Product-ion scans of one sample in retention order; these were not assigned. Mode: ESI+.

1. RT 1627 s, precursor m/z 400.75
ProductMz  norm. int.
=====================
399.196    306
399.187    426
399.182    588
399.165    280
386.931    358
386.232    278
385.245    495
385.237    979
385.232    840
385.223    806
385.204    381
383.319    297
369.131    276
369.125    363
327.078    491
311.301    474
311.296    507
311.289    320
283.268    494
283.261    1000
200.859    293
184.891    295
184.887    500
171.003    287
164.919    512
164.917    512
121.100    362
119.085    313
109.100    619
95.080     378
81.071     322
81.068     304
73.046     373
73.044     351
67.053     322
57.068     426

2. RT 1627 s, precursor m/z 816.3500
ProductMz  norm. int.
=====================
807.445    116
793.496    105
793.469    98
792.480    343
792.453    213
791.473    650
757.440    117
757.413    97
743.469    150
742.451    356
741.453    1000
723.389    117
694.408    138
679.441    215
678.428    335
281.052    85

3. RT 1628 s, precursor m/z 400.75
ProductMz  norm. int.
=====================
399.246    400
399.185    400
399.176    684
387.251    295
386.232    306
385.289    338
385.254    349
385.240    893
385.234    915
385.229    781
369.125    279
369.120    310
327.086    447
327.073    721
326.967    279
311.301    489
311.296    532
311.287    384
283.264    930
283.259    1000
283.254    589
232.095    526
200.865    311
200.861    460
184.891    422
184.884    451
164.921    486
164.917    395
109.100    463
107.083    301
81.068     517
73.045     365
71.085     341
69.067     344
57.070     285
57.067     405

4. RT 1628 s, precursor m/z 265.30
ProductMz  norm. int.
=====================
263.079    50
257.271    132
257.264    149
257.260    82
256.306    45
256.299    53
256.295    90
256.286    63
256.263    1000
255.224    53
241.066    65
145.097    49
135.117    44
121.102    46
121.099    48
119.084    49
116.106    53
109.103    45
109.100    46
109.097    48
105.067    51
102.088    93
95.084     84
95.081     55
93.066     48
88.074     137
88.070     79
81.071     66
81.068     97
74.058     48
71.085     97
71.081     110
69.067     92
67.052     69
57.068     314
55.052     105

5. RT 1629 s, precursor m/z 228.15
ProductMz  norm. int.
=====================
215.128    456
215.124    745
215.120    738
207.029    582
190.999    346
145.099    291
133.098    332
131.085    359
121.099    311
120.055    302
120.051    309
119.082    371
111.045    330
109.100    303
107.083    312
107.080    405
107.048    658
105.069    388
102.090    359
95.087     306
95.084     490
95.081     418
93.070     342
93.066     343
91.053     394
88.075     476
88.073     411
81.068     608
79.053     604
79.051     437
77.036     744
71.083     374
69.068     397
67.052     680
57.068     1000
55.052     992

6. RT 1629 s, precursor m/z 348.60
ProductMz  norm. int.
=====================
340.390    282
340.359    298
331.209    201
328.967    257
328.960    244
328.954    251
328.079    214
327.972    175
327.967    325
327.962    253
327.081    397
327.070    352
327.063    239
326.979    214
326.971    720
326.966    738
326.961    851
326.956    397
210.115    634
210.107    1000
203.049    330
203.045    278
192.101    206
192.097    194
192.093    204
184.889    184
123.115    198
109.100    254
95.087     232
95.083     210
81.068     248
81.066     229
73.046     208
69.068     188
57.068     410
55.052     282

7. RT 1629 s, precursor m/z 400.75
ProductMz  norm. int.
=====================
399.249    394
399.179    463
399.173    385
386.241    346
386.235    329
385.245    642
385.231    1000
385.226    632
383.330    416
383.322    323
369.125    425
327.076    750
327.070    391
311.299    530
311.294    378
311.289    595
311.279    378
283.261    897
283.257    621
200.861    369
184.885    667
184.882    469
164.919    462
135.114    340
111.044    337
109.097    422
107.084    342
97.099     402
95.083     362
89.057     378
83.084     431
71.085     332
69.069     370
69.067     481
57.069     517
57.067     491

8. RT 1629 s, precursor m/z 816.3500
ProductMz  norm. int.
=====================
808.438    43
807.457    52
794.473    40
793.492    110
793.469    101
792.472    454
791.469    1000
791.425    54
787.359    44
742.459    109
741.457    181
723.419    43
694.404    37
680.433    42
679.445    95
678.453    59
678.424    72
677.485    35
677.448    35
489.232    50

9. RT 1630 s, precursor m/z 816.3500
ProductMz  norm. int.
=====================
809.457    26
808.454    46
807.445    108
794.489    32
794.465    28
793.476    119
792.476    407
791.477    1000
742.451    43
741.468    66
741.442    72
723.411    35
694.397    24
685.448    24
679.441    44
679.419    40
678.435    56
677.499    25
489.244    31

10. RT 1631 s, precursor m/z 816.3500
ProductMz  norm. int.
=====================
809.450    23
808.447    34
807.454    69
807.434    63
794.482    32
793.481    140
792.481    358
792.465    350
791.470    1000
791.422    24
742.494    23
742.448    24
741.469    32
741.450    40
723.442    23
699.479    27
685.430    24
679.435    39
678.451    24
678.425    37
489.245    41

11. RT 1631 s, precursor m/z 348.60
ProductMz  norm. int.
=====================
340.393    292
340.388    256
331.202    231
328.965    273
328.957    357
328.952    263
327.970    260
327.965    547
327.958    272
327.081    498
327.076    459
327.063    226
326.969    720
326.964    917
326.957    459
210.109    1000
210.103    531
203.052    402
203.048    267
192.103    231
192.097    250
184.889    234
180.893    209
123.116    248
109.100    292
98.984     222
95.084     229
95.081     215
91.053     317
83.084     255
81.068     206
81.066     210
73.045     239
69.068     217
57.069     562
55.052     202

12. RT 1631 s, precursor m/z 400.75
ProductMz  norm. int.
=====================
399.244    469
399.190    503
399.182    562
399.174    499
395.360    315
386.238    322
385.243    635
385.232    1000
385.213    398
383.325    339
383.314    330
369.120    333
328.087    302
327.084    394
327.078    572
327.066    329
311.297    436
311.292    485
311.284    393
284.264    452
283.266    728
283.259    757
232.093    340
200.857    388
184.888    428
184.884    386
164.919    568
164.916    446
149.129    310
109.100    314
109.097    469
95.084     369
89.057     303
69.067     435
57.069     410
57.067     359

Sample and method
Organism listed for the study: Water
Sample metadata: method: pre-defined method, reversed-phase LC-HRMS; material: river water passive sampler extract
